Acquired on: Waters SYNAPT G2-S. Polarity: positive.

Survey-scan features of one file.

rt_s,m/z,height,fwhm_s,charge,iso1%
736,834.223,3.1e2,10,-,-
738,182.191,4.3e2,4,-,-
740,762.215,4.0e2,25,-,-
740,536.162,3.9e2,20,-,-
742,638.298,4.9e2,14,-,-
742,182.847,4.7e2,9,-,-
744,118.499,4.5e2,6,-,-
744,118.264,4.5e2,9,-,-
744,117.879,4.4e2,6,-,-
744,213.072,4.3e2,15,-,-
744,535.234,2.9e2,7,-,-
745,173.080,4.1e2,10,-,-
745,449.198,3.1e2,17,-,-
746,115.043,4.9e2,11,-,-
746,810.372,4.5e2,21,-,-
748,115.159,5.3e2,12,-,-
748,116.288,5.3e2,7,-,-
748,116.751,5.1e2,5,-,-
748,117.921,5.0e2,11,-,-
749,182.300,5.4e2,16,-,-
749,182.456,5.4e2,9,-,-
749,815.398,5.2e2,10,-,-
749,118.522,4.8e2,14,-,-
749,183.676,3.9e2,6,-,-
750,115.599,5.0e2,14,-,-
750,118.327,4.5e2,10,-,-
750,116.409,3.6e2,7,-,-
751,116.705,5.3e2,15,-,-
751,155.069,4.2e2,9,-,-
751,180.516,3.5e2,7,-,-
753,283.962,5.3e2,8,-,-
753,118.253,4.8e2,19,-,-
754,118.363,4.6e2,8,-,-
755,118.294,3.7e2,9,-,-
756,186.251,4.7e2,12,-,-
756,118.398,4.6e2,8,-,-
756,116.260,4.5e2,9,-,-
756,115.331,4.2e2,8,-,-
757,114.147,4.2e2,16,-,-
757,116.655,3.9e2,8,-,-
758,116.698,5.2e2,10,-,-
758,114.071,3.7e2,18,-,-
760,180.445,5.2e2,10,-,-
760,116.792,4.6e2,13,-,-
760,119.941,4.3e2,8,-,-
761,114.027,5.1e2,12,-,-
761,115.481,4.6e2,14,-,-
762,149.025,5.0e2,33,-,-
763,114.085,4.7e2,8,-,-
764,182.312,4.5e2,12,-,-
764,115.962,4.3e2,13,-,-
764,114.198,3.3e2,7,-,-
765,115.948,3.9e2,5,-,-
765,186.196,3.8e2,9,-,-
765,116.810,2.9e2,4,-,-
765,118.343,2.9e2,6,-,-
766,115.939,4.9e2,6,-,-
766,116.675,3.9e2,12,-,-
766,116.819,2.6e2,8,-,-
767,173.080,4.2e2,8,-,-
767,117.958,3.2e2,11,-,-
767,117.268,2.3e2,8,-,-
768,115.601,4.8e2,9,-,-
768,118.483,4.4e2,7,-,-
768,115.265,4.0e2,11,-,-
769,114.153,3.7e2,11,-,-
771,182.239,5.0e2,6,-,-
771,182.197,3.9e2,9,-,-
771,182.891,3.7e2,6,-,-
771,832.247,3.3e2,7,-,-
771,688.196,3.0e2,5,-,-
772,208.168,3.6e2,17,-,-
773,115.985,3.6e2,12,-,-
773,115.517,3.2e2,12,-,-
776,116.339,5.0e2,6,-,-
776,118.233,4.9e2,10,-,-
776,115.261,4.5e2,10,-,-
776,259.116,4.2e2,52,-,-
776,182.118,4.1e2,9,-,-
776,120.572,4.1e2,9,-,-
776,182.602,3.5e2,6,-,-
776,115.595,3.4e2,12,-,-
777,182.873,4.9e2,11,-,-
777,115.400,4.9e2,12,-,-
777,449.198,4.7e2,58,-,-
777,363.162,4.4e2,29,-,-
777,515.531,3.9e2,9,-,-
778,375.096,5.0e2,38,-,-
778,126.054,3.8e2,22,-,-
778,115.472,3.3e2,13,-,-
778,306.305,2.8e2,11,-,-
779,226.179,4.3e2,30,-,-
780,115.962,3.4e2,7,-,-
781,552.261,4.8e2,35,-,-
781,299.148,4.0e2,25,-,-
781,277.126,3.4e2,8,-,-
782,212.236,4.0e2,17,-,-
783,115.539,4.3e2,8,-,-
783,118.289,4.3e2,9,-,-
783,182.525,4.2e2,11,-,-
784,115.424,5.3e2,16,-,-
784,115.249,5.2e2,7,-,-
785,182.166,5.3e2,7,-,-
785,118.282,5.0e2,15,-,-
785,359.121,3.9e2,11,-,-
785,118.184,3.9e2,16,-,-
785,114.103,3.5e2,8,-,-
786,283.127,4.0e2,20,-,-
787,182.810,4.4e2,22,-,-
787,745.261,3.2e2,21,-,-
788,115.612,5.1e2,24,-,-
788,182.678,4.7e2,9,-,-
788,118.213,3.5e2,13,-,-
789,831.304,5.1e2,7,-,-
789,115.606,5.0e2,27,-,-
789,557.217,3.8e2,9,-,-
789,643.256,3.8e2,8,-,-
790,182.823,5.3e2,16,-,-
790,118.287,5.0e2,14,-,-
790,120.537,4.6e2,19,-,-
790,115.950,4.5e2,13,-,-
790,182.293,4.4e2,10,-,-
792,115.629,4.7e2,12,-,-
792,173.081,4.4e2,6,-,-
793,182.108,5.2e2,35,-,-
793,213.072,5.0e2,31,-,-
794,182.147,4.1e2,9,-,-
794,115.974,4.1e2,14,-,-
794,762.210,2.6e2,7,-,-
795,115.623,5.0e2,7,-,-
795,182.847,4.9e2,21,-,-
795,115.306,4.7e2,12,-,-
795,182.710,4.3e2,11,-,-
795,835.233,3.9e2,31,-,-
795,306.305,3.9e2,7,-,-
795,182.163,3.8e2,10,-,-
795,116.811,3.3e2,8,-,-
796,115.429,4.7e2,19,-,-
796,115.943,4.1e2,10,-,-
796,115.590,3.9e2,15,-,-
797,149.025,4.7e2,34,-,-
797,182.169,4.5e2,9,-,-
798,182.774,5.3e2,14,-,-
798,182.613,4.6e2,7,-,-
798,118.228,4.5e2,8,-,-
798,115.381,3.9e2,17,-,-
798,116.058,3.8e2,11,-,-
799,115.498,3.2e2,15,-,-
800,182.070,5.2e2,8,-,-
800,182.597,4.3e2,8,-,-
800,182.703,4.1e2,6,-,-
801,182.829,5.3e2,8,-,-
801,152.056,4.4e2,6,-,-
801,114.027,3.5e2,13,-,-
801,115.959,3.3e2,9,-,-
801,116.070,3.2e2,12,-,-
801,643.252,2.9e2,4,-,-
802,182.726,5.3e2,11,-,-
802,182.117,4.2e2,24,-,-
802,762.212,3.1e2,8,-,-
803,573.190,4.9e2,47,-,-
803,115.282,4.8e2,10,-,-
803,182.569,4.3e2,11,-,-
804,115.310,3.8e2,15,-,-
805,115.902,5.1e2,20,-,-
805,659.227,4.7e2,59,-,-
805,359.122,3.5e2,7,-,-
806,115.234,4.7e2,9,-,-
806,115.446,3.6e2,12,-,-
806,182.897,3.0e2,10,-,-
806,116.836,2.7e2,7,-,-
808,115.621,3.8e2,19,-,-
808,283.128,3.2e2,10,-,-
808,345.152,3.1e2,9,-,-
809,835.245,3.5e2,7,-,-
810,182.857,5.2e2,9,-,-
810,182.190,4.4e2,22,-,-
810,182.884,3.9e2,13,-,-
810,182.065,3.5e2,7,-,-
810,363.161,3.3e2,7,-,-
811,182.756,5.1e2,9,-,-
811,182.843,2.6e2,9,-,-
813,115.656,4.8e2,11,-,-
813,182.675,4.6e2,10,-,-
813,182.764,3.8e2,13,-,-
813,118.242,2.6e2,7,-,-
814,115.435,5.2e2,9,-,-
815,182.080,5.2e2,18,-,-
815,115.758,4.4e2,9,-,-
815,402.123,4.1e2,9,-,-
815,182.177,3.7e2,8,-,-
815,182.628,3.5e2,10,-,-
816,115.847,4.2e2,14,-,-
816,182.597,3.6e2,8,-,-
816,182.782,3.5e2,13,-,-
816,182.720,2.9e2,14,-,-
816,115.561,2.8e2,5,-,-
817,115.774,4.3e2,8,-,-
817,115.876,3.6e2,7,-,-
817,831.304,2.7e2,14,-,-
